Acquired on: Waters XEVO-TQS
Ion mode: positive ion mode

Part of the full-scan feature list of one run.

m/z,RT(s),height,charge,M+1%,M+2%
634.187,435,1.3e8,-,-,-
634.251,435,1.3e8,-,-,-
634.315,435,1.3e8,-,-,-
634.379,435,1.3e8,-,-,-
634.443,435,1.3e8,-,-,-
634.507,435,1.3e8,-,-,-
634.571,435,1.3e8,-,-,-
634.635,435,1.3e8,-,-,-
634.699,435,1.3e8,-,-,-
634.763,435,1.3e8,-,-,-
634.827,435,1.3e8,-,-,-
634.891,435,1.3e8,-,-,-
634.955,435,1.3e8,-,-,-
678.489,435,1.3e8,-,-,-
458.382,435,1.3e8,-,-,-
458.446,435,1.3e8,-,-,-
458.510,435,1.3e8,-,-,-
458.574,435,1.3e8,-,-,-
458.638,435,1.3e8,-,-,-
458.702,435,1.3e8,-,-,-
545.902,435,1.3e8,-,-,-
545.966,435,1.3e8,-,-,-
360.102,435,1.3e8,-,-,-
360.038,435,1.3e8,-,-,-
359.974,435,1.3e8,-,-,-
359.910,435,1.3e8,-,-,-
359.846,435,1.3e8,-,-,-
360.166,435,1.3e8,-,-,-
360.358,435,1.3e8,-,-,-
458.190,435,1.3e8,-,-,-
360.230,435,1.3e8,-,-,-
359.782,435,1.3e8,-,-,-
359.718,435,1.3e8,-,-,-
359.654,435,1.3e8,-,-,-
359.590,435,1.3e8,-,-,-
546.030,435,1.3e8,-,-,-
252.404,435,1.3e8,-,-,-
252.147,435,1.3e8,-,-,-
252.083,435,1.3e8,-,-,-
252.019,435,1.3e8,-,-,-
251.955,435,1.3e8,-,-,-
251.891,435,1.3e8,-,-,-
251.827,435,1.3e8,-,-,-
251.763,435,1.3e8,-,-,-
251.699,435,1.3e8,-,-,-
251.635,435,1.3e8,-,-,-
546.670,435,1.3e8,-,-,-
546.734,435,1.3e8,-,-,-
546.926,435,1.3e8,-,-,-
362.279,435,1.3e8,-,-,-
362.343,435,1.3e8,-,-,-
362.407,435,1.3e8,-,-,-
546.606,435,1.3e8,-,-,-
546.094,435,1.3e8,-,-,-
546.158,435,1.3e8,-,-,-
546.222,435,1.3e8,-,-,-
546.286,435,1.3e8,-,-,-
546.350,435,1.3e8,-,-,-
546.414,435,1.3e8,-,-,-
546.478,435,1.3e8,-,-,-
546.542,435,1.3e8,-,-,-
457.870,435,1.3e8,-,-,-
254.325,435,1.3e8,-,-,-
254.261,435,1.3e8,-,-,-
457.934,435,1.3e8,-,-,-
362.471,435,1.3e8,-,-,-
363.240,435,1.3e8,-,-,-
458.062,435,1.3e8,-,-,-
457.998,435,1.3e8,-,-,-
362.535,435,1.3e8,-,-,-
502.367,435,1.3e8,-,-,-
502.303,435,1.3e8,-,-,-
502.239,435,1.3e8,-,-,-
502.431,435,1.3e8,-,-,-
502.111,435,1.3e8,-,-,-
502.047,435,1.3e8,-,-,-
501.983,435,1.3e8,-,-,-
501.918,435,1.3e8,-,-,-
501.854,435,1.3e8,-,-,-
502.175,435,1.3e8,-,-,-
502.495,435,1.3e8,-,-,-
502.815,435,1.3e8,-,-,-
502.751,435,1.3e8,-,-,-
502.687,435,1.3e8,-,-,-
502.623,435,1.3e8,-,-,-
502.559,435,1.3e8,-,-,-
658.451,435,1.3e8,-,-,-
658.387,435,1.3e8,-,-,-
658.579,435,1.3e8,-,-,-
658.515,435,1.3e8,-,-,-
658.323,435,1.3e8,-,-,-
658.195,435,1.2e8,-,-,-
253.428,435,1.2e8,-,-,-
658.259,435,1.2e8,-,-,-
363.304,435,1.2e8,-,-,-
658.643,435,1.2e8,-,-,-
658.131,435,1.2e8,-,-,-
614.085,437,1.3e8,-,-,-
614.149,437,1.3e8,-,-,-
614.213,437,1.3e8,-,-,-
614.277,437,1.3e8,-,-,-
614.341,437,1.3e8,-,-,-
614.405,437,1.3e8,-,-,-
614.469,437,1.3e8,-,-,-
614.533,437,1.3e8,-,-,-
614.597,437,1.3e8,-,-,-
614.661,437,1.3e8,-,-,-
571.639,437,1.3e8,-,-,-
571.703,437,1.3e8,-,-,-
571.767,437,1.3e8,-,-,-
571.831,437,1.3e8,-,-,-
571.895,437,1.3e8,-,-,-
571.959,437,1.3e8,-,-,-
572.023,437,1.3e8,-,-,-
572.087,437,1.3e8,-,-,-
572.151,437,1.3e8,-,-,-
572.215,437,1.3e8,-,-,-
572.279,437,1.3e8,-,-,-
458.318,437,1.3e8,-,-,-
361.447,437,1.3e8,-,-,-
362.151,437,1.3e8,-,-,-
361.639,437,1.3e8,-,-,-
361.703,437,1.3e8,-,-,-
361.767,437,1.3e8,-,-,-
361.831,437,1.3e8,-,-,-
361.895,437,1.3e8,-,-,-
361.959,437,1.3e8,-,-,-
362.023,437,1.3e8,-,-,-
362.087,437,1.3e8,-,-,-
458.254,437,1.3e8,-,-,-
458.126,437,1.3e8,-,-,-
360.294,437,1.3e8,-,-,-
569.654,437,1.3e8,-,-,-
569.718,437,1.3e8,-,-,-
569.782,437,1.3e8,-,-,-
569.846,437,1.3e8,-,-,-
569.910,437,1.3e8,-,-,-
569.974,437,1.3e8,-,-,-
570.038,437,1.3e8,-,-,-
570.102,437,1.3e8,-,-,-
570.166,437,1.3e8,-,-,-
570.230,437,1.3e8,-,-,-
570.294,437,1.3e8,-,-,-
570.358,437,1.3e8,-,-,-
570.422,437,1.3e8,-,-,-
570.486,437,1.3e8,-,-,-
570.550,437,1.3e8,-,-,-
570.614,437,1.3e8,-,-,-
253.492,437,1.3e8,-,-,-
569.590,437,1.3e8,-,-,-
252.340,437,1.3e8,-,-,-
252.276,437,1.3e8,-,-,-
252.212,437,1.3e8,-,-,-
251.571,437,1.3e8,-,-,-
251.507,437,1.3e8,-,-,-
251.443,437,1.3e8,-,-,-
569.462,437,1.3e8,-,-,-
569.526,437,1.3e8,-,-,-
570.999,437,1.3e8,-,-,-
571.063,437,1.3e8,-,-,-
571.127,437,1.3e8,-,-,-
571.255,437,1.3e8,-,-,-
571.319,437,1.3e8,-,-,-
571.383,437,1.3e8,-,-,-
571.447,437,1.3e8,-,-,-
571.511,437,1.3e8,-,-,-
571.575,437,1.3e8,-,-,-
570.935,437,1.3e8,-,-,-
570.678,437,1.3e8,-,-,-
570.742,437,1.3e8,-,-,-
570.807,437,1.3e8,-,-,-
570.871,437,1.3e8,-,-,-
253.556,437,1.3e8,-,-,-
362.215,437,1.3e8,-,-,-
254.197,437,1.3e8,-,-,-
254.132,437,1.3e8,-,-,-
254.068,437,1.3e8,-,-,-
254.004,437,1.3e8,-,-,-
253.940,437,1.3e8,-,-,-
253.876,437,1.3e8,-,-,-
253.812,437,1.3e8,-,-,-
253.748,437,1.3e8,-,-,-
253.684,437,1.3e8,-,-,-
253.620,437,1.3e8,-,-,-
614.021,437,1.3e8,-,-,-
614.725,437,1.3e8,-,-,-
613.957,437,1.2e8,-,-,-
614.789,437,1.1e8,-,-,-
526.439,439,1.3e8,-,-,-
526.375,439,1.3e8,-,-,-
526.311,439,1.3e8,-,-,-
526.247,439,1.3e8,-,-,-
525.927,439,1.3e8,-,-,-
526.183,439,1.3e8,-,-,-
526.119,439,1.3e8,-,-,-
526.055,439,1.3e8,-,-,-
525.991,439,1.3e8,-,-,-
526.503,439,1.3e8,-,-,-
526.695,439,1.3e8,-,-,-
526.631,439,1.3e8,-,-,-
526.567,439,1.3e8,-,-,-
526.759,439,1.3e8,-,-,-
482.007,441,1.3e8,-,-,-
482.071,441,1.3e8,-,-,-
482.135,441,1.3e8,-,-,-
482.199,441,1.3e8,-,-,-
482.263,441,1.3e8,-,-,-
482.327,441,1.3e8,-,-,-
482.391,441,1.3e8,-,-,-
482.455,441,1.3e8,-,-,-
482.519,441,1.3e8,-,-,-
482.583,441,1.3e8,-,-,-
481.943,441,1.3e8,-,-,-
482.647,441,1.3e8,-,-,-
482.711,441,1.3e8,-,-,-
481.879,441,1.2e8,-,-,-
438.279,444,1.2e8,-,-,-
421.568,444,1.2e8,-,-,-
421.504,444,1.2e8,-,-,-
421.440,444,1.1e8,-,-,-
672.663,446,1.3e8,-,-,-
672.599,446,1.3e8,-,-,-
672.727,446,1.3e8,-,-,-
628.105,448,1.3e8,-,-,-
628.169,448,1.3e8,-,-,-
628.233,448,1.3e8,-,-,-
628.297,448,1.3e8,-,-,-
628.361,448,1.3e8,-,-,-
628.425,448,1.3e8,-,-,-
628.489,448,1.3e8,-,-,-
628.553,448,1.3e8,-,-,-
628.617,448,1.3e8,-,-,-
628.681,448,1.3e8,-,-,-
628.041,448,1.3e8,-,-,-
627.977,448,1.3e8,-,-,-
628.745,448,1.2e8,-,-,-
584.123,450,1.3e8,-,-,-
584.187,450,1.3e8,-,-,-
584.251,450,1.3e8,-,-,-
584.315,450,1.3e8,-,-,-
584.379,450,1.3e8,-,-,-
584.443,450,1.3e8,-,-,-
584.507,450,1.3e8,-,-,-
584.571,450,1.3e8,-,-,-
584.635,450,1.3e8,-,-,-
584.699,450,1.3e8,-,-,-
584.059,450,1.3e8,-,-,-
583.995,450,1.3e8,-,-,-
584.763,450,1.3e8,-,-,-
583.931,450,1.3e8,-,-,-
584.891,450,1.1e8,-,-,-
540.268,452,1.3e8,-,-,-
539.948,452,1.3e8,-,-,-
540.012,452,1.3e8,-,-,-
540.076,452,1.3e8,-,-,-
540.140,452,1.3e8,-,-,-
540.204,452,1.3e8,-,-,-
540.332,452,1.3e8,-,-,-
540.396,452,1.3e8,-,-,-
540.460,452,1.3e8,-,-,-
540.524,452,1.3e8,-,-,-
540.588,452,1.3e8,-,-,-
540.652,452,1.3e8,-,-,-
732.713,452,1.3e8,-,-,-
731.945,452,1.3e8,-,-,-
731.881,452,1.3e8,-,-,-
540.716,452,1.3e8,-,-,-
540.780,452,1.2e8,-,-,-
539.884,452,1.2e8,-,-,-
495.964,454,1.3e8,-,-,-
496.028,454,1.3e8,-,-,-
496.092,454,1.3e8,-,-,-
361.383,454,1.3e8,-,-,-
496.156,454,1.3e8,-,-,-
496.412,454,1.3e8,-,-,-
496.220,454,1.3e8,-,-,-
496.284,454,1.3e8,-,-,-
496.605,454,1.3e8,-,-,-
496.477,454,1.3e8,-,-,-
496.541,454,1.3e8,-,-,-
496.733,454,1.3e8,-,-,-
496.669,454,1.3e8,-,-,-
495.900,454,1.2e8,-,-,-
360.422,456,1.3e8,-,-,-
496.348,456,1.3e8,-,-,-
730.472,456,1.1e8,-,-,-
686.491,458,1.3e8,-,-,-
686.427,458,1.3e8,-,-,-
686.363,458,1.3e8,-,-,-
686.299,458,1.2e8,-,-,-
686.235,458,1.2e8,-,-,-
686.619,458,1.2e8,-,-,-
686.555,458,1.2e8,-,-,-
642.254,460,1.3e8,-,-,-
642.446,460,1.3e8,-,-,-
642.318,460,1.3e8,-,-,-
642.382,460,1.3e8,-,-,-
642.510,460,1.3e8,-,-,-
642.190,460,1.3e8,-,-,-
642.574,460,1.3e8,-,-,-
642.638,460,1.2e8,-,-,-
642.126,460,1.2e8,-,-,-
642.702,460,1.1e8,-,-,-
598.272,462,1.3e8,-,-,-
598.464,462,1.3e8,-,-,-
598.336,462,1.3e8,-,-,-
598.400,462,1.3e8,-,-,-
598.144,462,1.3e8,-,-,-
598.208,462,1.3e8,-,-,-
598.528,462,1.3e8,-,-,-
598.080,462,1.3e8,-,-,-
598.592,462,1.3e8,-,-,-
598.656,462,1.3e8,-,-,-
598.016,462,1.2e8,-,-,-
554.417,464,1.3e8,-,-,-
554.353,464,1.3e8,-,-,-
554.481,464,1.2e8,-,-,-
554.545,464,1.2e8,-,-,-
554.289,464,1.2e8,-,-,-
554.225,464,1.2e8,-,-,-
554.161,464,1.1e8,-,-,-
361.383,468,1.3e8,-,-,-
359.526,478,1.3e8,-,-,-
360.038,484,1.3e8,-,-,-
359.974,486,1.3e8,-,-,-
359.590,486,1.3e8,-,-,-
361.447,488,1.3e8,-,-,-
359.782,488,1.3e8,-,-,-
359.654,488,1.3e8,-,-,-
359.910,490,1.3e8,-,-,-
359.846,490,1.3e8,-,-,-
360.102,492,1.3e8,-,-,-
359.718,492,1.3e8,-,-,-
363.176,492,1.3e8,-,-,-
144.760,497,1.3e8,-,-,-
144.888,497,1.3e8,-,-,-
145.080,499,1.3e8,-,-,-
144.952,499,1.3e8,-,-,-
535.851,499,1.3e8,-,-,-
535.915,499,1.3e8,-,-,-
535.979,499,1.3e8,-,-,-
536.043,499,1.3e8,-,-,-
536.107,499,1.3e8,-,-,-
513.379,499,1.3e8,-,-,-
513.571,499,1.3e8,-,-,-
144.696,501,1.3e8,-,-,-
144.632,501,1.3e8,-,-,-
144.568,501,1.3e8,-,-,-
145.144,501,1.3e8,-,-,-
144.824,501,1.3e8,-,-,-
145.016,501,1.3e8,-,-,-
832.326,501,1.3e8,-,-,-
469.330,501,1.3e8,-,-,-
469.395,501,1.3e8,-,-,-
832.134,501,1.3e8,-,-,-
469.459,501,1.3e8,-,-,-
145.208,503,1.3e8,-,-,-
788.473,503,1.3e8,-,-,-
788.409,503,1.3e8,-,-,-
788.345,503,1.3e8,-,-,-
788.281,503,1.3e8,-,-,-
788.217,503,1.3e8,-,-,-
788.153,503,1.3e8,-,-,-
788.729,503,1.3e8,-,-,-
788.665,503,1.3e8,-,-,-
788.601,503,1.3e8,-,-,-
788.537,503,1.3e8,-,-,-
700.384,503,1.3e8,-,-,-
700.640,503,1.3e8,-,-,-
700.576,503,1.3e8,-,-,-
700.448,503,1.3e8,-,-,-
744.621,503,1.3e8,-,-,-
744.557,503,1.3e8,-,-,-
744.493,503,1.3e8,-,-,-
744.429,503,1.3e8,-,-,-
744.364,503,1.3e8,-,-,-
744.300,503,1.3e8,-,-,-
744.236,503,1.3e8,-,-,-
744.172,503,1.3e8,-,-,-
744.108,503,1.3e8,-,-,-
744.044,503,1.3e8,-,-,-
832.646,503,1.3e8,-,-,-
832.518,503,1.3e8,-,-,-
832.454,503,1.3e8,-,-,-
832.390,503,1.3e8,-,-,-
832.262,503,1.3e8,-,-,-
832.198,503,1.3e8,-,-,-
832.582,503,1.3e8,-,-,-
700.063,503,1.3e8,-,-,-
700.191,503,1.3e8,-,-,-
700.127,503,1.3e8,-,-,-
144.504,503,1.3e8,-,-,-
700.319,503,1.3e8,-,-,-
700.255,503,1.3e8,-,-,-
788.089,503,1.3e8,-,-,-
699.999,503,1.2e8,-,-,-
612.228,505,1.3e8,-,-,-
612.420,505,1.3e8,-,-,-
656.338,505,1.3e8,-,-,-
656.466,505,1.3e8,-,-,-
